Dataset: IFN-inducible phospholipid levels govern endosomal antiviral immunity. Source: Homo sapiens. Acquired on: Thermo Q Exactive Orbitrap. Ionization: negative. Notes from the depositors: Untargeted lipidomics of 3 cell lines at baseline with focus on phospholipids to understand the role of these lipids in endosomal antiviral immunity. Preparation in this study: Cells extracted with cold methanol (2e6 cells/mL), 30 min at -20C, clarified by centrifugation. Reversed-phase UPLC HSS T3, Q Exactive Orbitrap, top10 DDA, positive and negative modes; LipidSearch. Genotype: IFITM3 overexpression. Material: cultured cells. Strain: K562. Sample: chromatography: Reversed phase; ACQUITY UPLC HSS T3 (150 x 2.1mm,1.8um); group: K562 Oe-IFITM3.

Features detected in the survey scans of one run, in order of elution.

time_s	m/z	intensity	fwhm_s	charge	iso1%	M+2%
509	235.135	6.0e3	16	-	-	-
509	325.169	5.6e3	7	-	-	-
509	279.165	5.3e3	10	-	-	-
509	211.064	5.0e3	19	-	-	-
509	172.142	4.4e3	9	-	-	-
509	655.425	8.8e3	2	-	-	-
509	251.202	5.5e3	17	-	-	-
509	158.978	4.9e3	15	-	-	-
509	195.139	4.6e3	14	-	-	-
509	796.590	4.4e3	5	-	-	-
510	306.136	6.3e3	3	-	-	-
510	229.145	5.4e3	15	-	-	-
510	283.139	5.3e3	16	-	-	-
510	160.072	5.2e3	20	-	-	-
510	517.315	5.0e3	4	-	-	-
510	213.114	4.8e3	60	-	-	-
510	210.067	4.6e3	6	-	-	-
511	183.114	7.0e3	14	-	-	-
511	211.109	5.9e3	21	-	-	-
511	700.503	4.0e3	6	-	-	-
511	792.577	3.9e3	8	-	-	-
511	695.315	2.1e4	3	1	39	-
511	681.299	1.9e4	3	-	-	-
511	471.335	1.7e4	8	-	-	-
511	166.087	5.8e3	16	-	-	-
511	420.323	5.6e3	11	-	-	-
511	197.093	5.5e3	25	-	-	-
511	383.145	5.1e3	5	-	-	-
511	519.152	4.6e3	9	-	-	-
511	551.197	4.1e3	4	-	-	-
512	192.103	5.6e3	7	-	-	-
512	178.859	4.1e3	6	-	-	-
513	775.536	6.1e3	32	-	-	-
513	461.100	5.9e3	13	-	-	-
513	850.606	4.8e3	5	-	-	-
513	204.114	4.3e3	7	-	-	-
513	702.545	3.8e3	7	-	-	-
513	538.167	5.9e3	10	-	-	-
513	809.520	5.5e3	17	-	-	-
513	829.649	4.6e3	5	-	-	-
513	163.840	4.1e3	6	-	-	-
513	227.196	4.0e3	16	-	-	-
514	339.184	9.2e3	21	-	-	-
514	199.098	6.7e3	94	-	-	-
514	238.970	5.0e3	5	-	-	-
514	209.119	4.7e3	9	-	-	-
514	167.071	4.7e3	10	-	-	-
514	237.187	4.2e3	9	-	-	-
515	311.151	5.3e3	47	-	-	-
515	196.025	4.6e3	33	-	-	-
516	701.419	6.3e3	12	-	-	-
516	355.160	6.0e3	7	-	-	-
516	265.218	5.9e3	24	-	-	-
516	255.161	4.4e3	6	-	-	-
516	271.942	4.1e3	10	-	-	-
516	405.270	3.2e4	4	-	-	-
516	156.990	5.3e3	9	-	-	-
516	418.216	4.3e3	3	-	-	-
517	449.330	1.3e4	4	-	-	-
517	203.930	1.2e4	83	-	-	-
517	183.005	8.3e3	32	-	-	-
517	504.278	7.6e3	6	-	-	-
517	516.221	5.7e3	14	-	-	-
517	575.241	5.6e3	4	-	-	-
517	258.902	5.1e3	27	-	-	-
517	559.310	5.0e3	9	-	-	-
517	485.165	4.1e3	5	-	-	-
517	157.872	3.8e3	8	-	-	-
518	708.449	1.5e4	6	-	-	-
518	325.168	5.6e3	11	-	-	-
518	206.007	4.0e3	11	-	-	-
518	159.066	3.9e3	11	-	-	-
518	236.977	3.7e3	6	-	-	-
519	568.364	3.6e4	5	1	37	-
519	582.380	3.5e4	4	1	34	-
519	694.433	1.4e4	9	1	29	-
519	394.177	5.7e3	14	-	-	-
519	325.176	4.5e3	9	-	-	-
519	160.979	4.5e3	6	-	-	-
519	295.139	5.7e3	9	-	-	-
519	165.067	5.6e3	14	-	-	-
519	166.087	5.4e3	7	-	-	-
519	1165.992	5.2e3	8	-	-	-
519	189.017	4.9e3	5	-	-	-
519	541.308	4.9e3	18	-	-	-
519	296.261	4.8e3	7	-	-	-
519	218.007	4.7e3	11	-	-	-
519	588.329	4.2e3	6	-	-	-
520	679.374	8.9e3	21	-	-	-
520	195.139	5.4e3	9	-	-	-
520	328.185	5.3e3	6	-	-	-
520	257.926	4.7e3	10	-	-	-
520	584.357	4.6e3	9	-	-	-
520	207.139	4.6e3	8	-	-	-
520	299.203	4.4e3	8	-	-	-
520	309.281	4.3e3	6	-	-	-
520	215.005	4.3e3	5	-	-	-
520	158.893	4.1e3	8	-	-	-
520	180.923	6.2e3	141	-	-	-
520	829.649	4.9e3	9	-	-	-
520	411.167	4.5e3	6	-	-	-
521	301.219	2.8e4	7	1	19	-
521	641.429	1.4e4	6	-	-	-
521	614.146	4.4e3	5	-	-	-
521	243.161	4.3e3	20	-	-	-
521	162.034	3.8e3	22	-	-	-
522	210.932	5.5e3	4	-	-	-
522	748.530	5.2e3	10	-	-	-
522	257.213	4.0e3	7	-	-	-
523	368.249	6.0e3	9	-	-	-
523	153.066	5.8e3	22	-	-	-
523	613.399	5.2e3	3	-	-	-
523	350.041	5.1e3	8	-	-	-
523	285.208	4.1e3	10	-	-	-
524	325.152	5.8e3	8	-	-	-
524	172.958	1.5e4	285	-	-	-
524	257.177	6.7e3	24	-	-	-
524	408.192	5.0e3	11	-	-	-
524	211.063	4.9e3	7	-	-	-
524	172.142	4.8e3	10	-	-	-
524	223.134	4.7e3	7	-	-	-
524	493.360	4.5e3	9	-	-	-
524	411.096	4.4e3	6	-	-	-
524	255.161	3.9e3	4	-	-	-
525	409.247	1.9e4	251	-	-	-
525	808.596	5.0e3	5	-	-	-
525	229.181	5.0e3	14	-	-	-
525	221.082	4.4e3	6	-	-	-
526	309.281	4.5e3	12	-	-	-
527	185.911	6.4e3	102	-	-	-
527	266.152	5.2e3	7	-	-	-
527	489.193	5.1e3	13	-	-	-
528	305.250	2.4e4	7	-	-	-
528	291.009	8.3e3	112	-	-	-
528	201.941	6.5e3	42	-	-	-
528	394.176	6.1e3	20	-	-	-
528	215.129	5.9e3	9	-	-	-
528	156.990	4.9e3	7	-	-	-
528	339.292	4.1e3	8	-	-	-
528	165.837	4.1e3	7	-	-	-
528	227.208	3.8e3	7	-	-	-
528	236.977	3.8e3	4	-	-	-
529	1338.876	1.5e4	66	-	-	-
529	383.145	6.8e3	13	-	-	-
529	210.932	5.9e3	10	-	-	-
529	614.146	5.7e3	4	-	-	-
529	283.139	5.3e3	4	-	-	-
529	792.577	5.3e3	14	-	-	-
530	599.252	8.2e3	36	-	-	-
530	779.605	8.2e3	52	-	-	-
530	201.113	5.4e3	28	-	-	-
530	339.328	4.8e3	7	-	-	-
531	1465.973	8.1e3	85	-	-	-
531	447.298	7.9e3	11	-	-	-
531	723.500	6.5e3	20	-	-	-
531	780.570	5.4e3	9	-	-	-
531	156.066	4.8e3	27	-	-	-
531	220.955	4.7e3	23	-	-	-
531	182.988	4.2e3	13	-	-	-
532	1397.895	2.4e4	145	-	-	-
532	1384.882	1.4e4	49	-	-	-
532	461.314	1.0e4	7	-	-	-
532	551.196	6.2e3	21	-	-	-
532	777.552	4.6e3	7	-	-	-
532	353.201	4.4e3	4	-	-	-
533	1379.996	1.5e4	261	-	-	-
533	464.288	7.3e3	6	-	-	-
533	371.157	5.7e3	15	-	-	-
533	213.114	5.3e3	18	-	-	-
534	585.354	1.8e4	5	-	-	-
534	650.368	1.2e4	3	-	-	-
534	257.926	5.6e3	6	-	-	-
534	209.119	5.1e3	11	-	-	-
534	288.949	4.0e3	6	-	-	-
534	558.336	8.5e3	3	-	-	-
534	365.142	6.2e3	21	-	-	-
534	580.214	6.2e3	47	-	-	-
534	251.203	6.2e3	11	-	-	-
534	235.980	4.7e3	12	-	-	-
535	785.520	6.3e3	50	-	-	-
535	716.526	6.1e3	13	-	-	-
535	325.313	5.5e3	7	-	-	-
535	202.940	5.2e3	23	-	-	-
536	270.976	7.4e3	70	-	-	-
536	397.151	5.5e3	8	-	-	-
536	195.139	5.0e3	7	-	-	-
537	504.278	9.6e3	9	-	-	-
537	475.176	8.5e3	36	-	-	-
537	1385.884	6.6e3	20	-	-	-
537	701.419	6.6e3	23	-	-	-
537	353.202	5.1e3	8	-	-	-
537	1165.992	4.5e3	5	-	-	-
537	655.446	1.8e4	5	-	-	-
537	531.331	1.0e4	3	-	-	-
537	397.334	7.2e3	4	-	-	-
537	182.950	6.1e3	9	-	-	-
537	237.150	5.0e3	15	-	-	-
537	167.071	4.6e3	9	-	-	-
538	469.268	1.4e4	205	-	-	-
538	537.169	9.2e3	96	-	-	-
